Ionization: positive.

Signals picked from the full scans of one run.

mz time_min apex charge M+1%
735.415 7.23 3.9e3 - -
456.403 7.24 1.6e4 1 32
341.304 7.24 4.7e3 1 25
484.248 7.24 3.7e3 - -
167.987 7.24 3.6e3 - -
733.396 7.24 3.3e3 - -
508.375 7.25 1.4e4 1 23
510.391 7.26 1.1e4 1 28
482.418 7.26 7.4e3 1 29
548.293 7.26 4.8e3 1 29
628.536 7.26 3.5e3 - -
445.119 7.26 3.3e3 1 42
383.279 7.26 3.3e3 - -
526.315 7.27 1.6e4 1 25
282.277 7.27 3.8e3 - -
317.179 7.28 3.8e3 - -
279.233 7.29 1.3e4 1 19
218.148 7.29 3.3e3 - -
229.139 7.29 5.4e3 - -
751.411 7.30 1.2e4 - -
504.342 7.30 3.2e3 - -
340.392 7.31 6.8e3 - -
492.343 7.32 1.3e4 - -
371.263 7.32 6.1e3 - -
443.251 7.32 5.2e3 - -
337.273 7.32 3.8e3 - -
628.542 7.33 3.5e3 - -
234.040 7.33 7.2e3 - -
301.071 7.33 4.7e3 - -
182.961 7.34 4.5e3 - -
726.549 7.34 3.7e3 - -
263.237 7.34 3.4e3 - -
733.399 7.35 5.9e3 1 42
669.420 7.35 4.6e3 - -
362.237 7.35 3.9e3 - -
311.254 7.35 3.2e3 - -
355.283 7.36 3.7e3 - -
575.507 7.36 3.3e3 - -
413.267 7.36 7.0e3 1 30
261.127 7.36 6.0e3 - -
437.190 7.36 4.8e3 - -
354.284 7.36 4.2e3 - -
504.344 7.36 3.9e3 - -
218.151 7.36 3.2e3 - -
344.259 7.37 5.4e3 - -
359.238 7.37 3.6e3 - -
217.104 7.38 7.8e3 - -
709.492 7.38 3.8e3 - -
423.769 7.39 4.3e3 - -
629.546 7.39 3.5e3 - -
478.328 7.39 8.0e3 - -
284.910 7.40 3.2e3 - -
751.388 7.40 3.8e3 - -
751.399 7.41 4.0e3 - -
142.980 7.41 6.5e3 - -
577.519 7.41 5.8e3 - -
833.594 7.41 3.3e3 - -
261.130 7.42 6.5e3 - -
489.361 7.42 6.2e3 - -
410.761 7.42 6.0e3 - -
359.240 7.42 3.8e3 - -
337.104 7.43 4.9e3 - -
201.975 7.43 3.2e3 - -
166.105 7.44 4.1e3 - -
575.509 7.44 3.2e3 - -
247.167 7.46 3.7e3 - -
373.210 7.46 2.0e4 1 22
311.237 7.46 1.8e4 1 23
351.218 7.46 8.3e3 - -
546.484 7.46 6.7e3 1 34
435.181 7.46 5.2e3 1 27
357.137 7.46 4.6e3 - -
293.224 7.46 4.3e3 - -
471.330 7.46 3.5e3 - -
352.217 7.46 3.1e3 - -
445.339 7.47 3.3e3 - -
601.522 7.48 3.2e3 - -
628.529 7.48 3.5e3 - -
679.415 7.49 5.4e3 1 41
400.303 7.49 3.6e3 1 24
384.310 7.49 3.1e3 - -
560.410 7.49 3.3e3 - -
256.263 7.50 1.3e4 1 19
428.334 7.50 6.1e3 - -
575.500 7.50 3.6e3 - -
261.130 7.50 6.5e3 - -
410.760 7.50 5.8e3 - -
162.102 7.50 3.4e3 - -
362.235 7.50 3.3e3 - -
241.883 7.51 7.8e3 - -
310.308 7.51 6.8e3 - -
77.039 7.51 5.3e3 - -
507.499 7.51 3.7e3 - -
453.170 7.51 3.4e3 - -
343.285 7.51 7.7e3 - -
146.980 7.51 5.4e3 - -
472.362 7.51 5.2e3 - -
604.535 7.51 3.5e3 - -
284.910 7.51 3.4e3 - -
354.285 7.52 4.9e3 - -
378.297 7.53 6.3e3 - -
516.381 7.53 3.7e3 - -
310.313 7.54 3.7e3 - -
362.240 7.54 3.5e3 - -
311.151 7.54 3.2e3 - -
237.219 7.54 8.5e3 - -
735.673 7.55 1.8e4 - -
755.493 7.55 3.8e3 - -
368.199 7.56 1.7e4 2 46
377.184 7.56 1.0e4 2 50
742.775 7.56 1.0e4 - -
796.545 7.56 8.2e3 1 36
804.397 7.56 7.4e3 1 44
325.138 7.56 6.0e3 - -
753.359 7.56 5.7e3 1 46
378.184 7.56 5.2e3 2 47
360.210 7.56 4.2e3 2 68
455.181 7.56 1.8e4 1 23
721.185 7.56 1.2e4 - -
159.076 7.56 1.2e4 1 11
714.737 7.56 1.0e4 - -
473.415 7.56 7.4e3 - -
529.250 7.56 4.5e3 1 37
628.535 7.56 4.3e3 - -
510.449 7.56 3.6e3 1 33
741.403 7.57 2.0e4 - -
666.469 7.57 3.2e3 - -
755.369 7.57 3.2e3 1 43
411.180 7.58 7.2e3 1 27
365.160 7.58 4.7e3 - -
633.519 7.58 4.6e3 1 44
739.388 7.58 4.1e3 - -
245.224 7.58 3.6e3 - -
813.682 7.58 3.4e3 - -
566.451 7.58 3.3e3 - -
118.065 7.58 2.1e4 - -
235.169 7.58 1.5e4 - -
669.417 7.58 1.3e4 1 37
207.137 7.58 9.2e3 - -
687.387 7.58 8.0e3 1 45
605.549 7.58 7.7e3 1 42
872.537 7.58 6.5e3 1 49
712.448 7.58 6.1e3 - -
713.443 7.58 5.4e3 - -
717.891 7.58 4.6e3 - -
739.398 7.58 4.6e3 - -
772.609 7.58 4.2e3 - -
128.061 7.58 4.0e3 - -
249.185 7.58 3.7e3 - -
898.546 7.58 3.4e3 1 46
515.357 7.58 3.4e3 - -
601.515 7.58 3.4e3 - -
177.163 7.58 3.4e3 - -
358.156 7.58 3.4e3 - -
209.153 7.58 3.3e3 - -
131.085 7.58 3.2e3 - -
191.179 7.58 3.1e3 - -
327.215 7.59 1.7e4 1 35
726.555 7.59 1.6e4 - -
359.166 7.59 1.6e4 1 21
705.582 7.59 1.1e4 1 25
802.533 7.59 9.4e3 - -
790.558 7.59 9.3e3 - -
603.533 7.59 9.2e3 - -
768.572 7.59 8.9e3 1 29
364.161 7.59 7.0e3 - -
592.468 7.59 5.7e3 1 39
766.563 7.59 5.7e3 - -
836.609 7.59 4.4e3 - -
774.608 7.59 3.9e3 - -
857.578 7.59 3.8e3 1 81
203.179 7.59 3.8e3 - -
218.151 7.59 3.6e3 - -
223.167 7.59 3.4e3 - -
675.431 7.59 3.3e3 1 54
135.117 7.59 3.2e3 - -
747.598 7.59 3.2e3 - -
762.588 7.59 1.0e4 - -
627.532 7.59 9.1e3 - -
794.591 7.59 4.4e3 - -
115.053 7.59 4.0e3 - -
417.200 7.59 3.6e3 - -
189.121 7.59 3.1e3 - -
261.130 7.60 6.4e3 - -
538.346 7.60 5.1e3 - -
715.390 7.61 1.6e4 1 42
425.286 7.62 1.2e4 1 21
427.304 7.62 6.3e3 - -
354.286 7.63 5.6e3 - -
383.277 7.63 5.2e3 - -
111.091 7.64 3.2e3 - -
890.529 7.65 4.3e3 - -
751.404 7.65 3.4e3 - -
384.306 7.65 3.2e3 - -
369.208 7.65 4.7e3 - -
174.127 7.65 3.6e3 - -
437.193 7.66 4.9e3 1 23
709.493 7.66 4.2e3 - -
387.181 7.66 7.1e3 1 24
343.786 7.66 4.4e3 - -
